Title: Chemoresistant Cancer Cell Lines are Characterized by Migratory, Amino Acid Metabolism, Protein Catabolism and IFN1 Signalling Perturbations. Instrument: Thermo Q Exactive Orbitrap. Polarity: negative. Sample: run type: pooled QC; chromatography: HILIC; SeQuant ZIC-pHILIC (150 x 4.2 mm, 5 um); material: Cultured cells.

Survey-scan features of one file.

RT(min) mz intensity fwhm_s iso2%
7.12 157.050 1.8e6 5 -
7.12 88.263 1.7e6 5 -
7.12 135.045 1.6e6 5 -
7.12 483.628 1.4e6 6 -
7.12 155.035 1.2e6 3 -
7.12 231.589 1.1e6 4 -
7.12 305.023 1.1e6 4 -
7.12 203.002 1.0e6 5 -
7.12 162.903 9.8e5 4 -
7.12 352.041 8.9e5 5 -
7.12 415.048 7.9e5 4 -
7.12 156.066 7.8e5 4 -
7.12 105.001 7.0e5 4 -
7.12 164.899 6.2e5 4 -
7.12 185.045 5.7e5 7 -
7.12 93.032 5.6e5 3 -
7.12 93.034 5.6e5 4 -
7.12 159.102 5.1e5 5 -
7.12 143.071 5.0e5 5 -
7.12 564.136 4.9e5 6 -
7.12 570.562 4.2e5 6 -
7.13 305.763 3.3e6 22 -
7.13 206.045 2.9e6 4 -
7.13 205.866 2.6e6 5 -
7.13 394.696 2.4e6 5 -
7.13 238.072 2.2e6 4 -
7.13 227.549 2.1e6 5 -
7.13 172.040 1.8e6 4 -
7.13 328.151 1.8e6 4 -
7.13 294.799 1.7e6 6 -
7.13 292.801 1.5e6 3 -
7.13 808.165 1.4e6 3 -
7.13 257.078 1.3e6 5 -
7.13 237.960 1.0e6 3 -
7.13 207.865 1.0e6 3 -
7.13 144.045 1.0e6 3 -
7.13 142.051 9.5e5 5 -
7.13 189.542 8.9e5 4 -
7.13 173.045 8.4e5 5 -
7.13 705.158 6.5e5 7 -
7.13 383.733 6.0e5 5 -
7.15 301.767 3.2e6 20 -
7.15 144.066 1.0e6 9 -
7.15 598.210 6.2e5 5 -
7.15 227.103 5.6e5 11 -
7.16 306.155 1.8e6 10 -
7.16 200.165 6.6e5 9 -
7.16 281.856 5.3e5 3 -
7.18 244.155 8.9e5 11 -
7.18 189.837 5.7e5 6 -
7.19 310.778 7.0e5 6 -
7.19 397.713 5.0e5 5 -
7.21 219.848 1.8e6 7 -
7.21 232.763 9.9e5 5 -
7.21 125.035 9.8e5 12 -
7.21 234.761 7.0e5 5 -
7.21 230.766 5.0e5 6 -
7.21 199.884 4.3e5 6 -
7.22 634.348 1.7e6 10 10
7.22 187.839 5.4e5 6 -
7.22 559.564 4.8e5 31 -
7.22 365.731 4.0e5 45 -
7.24 492.594 2.3e6 26 -
7.24 494.592 1.7e6 24 -
7.24 254.697 8.9e5 15 -
7.24 488.598 7.3e5 22 -
7.24 585.522 4.9e5 20 -
7.24 258.014 4.4e5 13 -
7.24 578.449 4.0e5 16 -
7.25 267.478 7.0e5 19 -
7.25 184.008 4.3e5 11 -
7.25 183.016 4.3e5 10 -
7.27 604.964 5.0e5 13 -
7.28 298.155 6.2e5 16 -
7.30 579.951 1.9e6 21 32
7.30 257.513 1.9e6 19 -
7.30 87.045 1.7e6 8 -
7.30 576.946 1.3e6 26 -
7.30 883.485 1.1e6 14 -
7.30 307.761 9.6e5 23 -
7.30 396.693 8.0e5 11 -
7.30 266.478 7.7e5 20 -
7.30 532.956 4.7e5 17 -
7.30 125.024 4.4e5 15 -
7.31 392.698 2.8e6 19 -
7.31 285.799 2.4e6 16 -
7.31 577.953 2.0e6 21 -
7.31 578.946 1.7e6 25 -
7.31 283.801 1.7e6 25 -
7.31 390.699 1.2e6 13 -
7.31 287.797 1.1e6 16 -
7.31 481.630 9.6e5 13 -
7.31 376.729 8.4e5 12 -
7.31 660.099 7.8e5 9 23
7.31 547.990 7.2e5 12 -
7.31 485.626 6.3e5 11 -
7.31 372.733 5.9e5 14 -
7.31 288.473 5.6e5 20 -
7.31 289.472 5.3e5 18 -
7.31 228.051 5.2e5 11 -
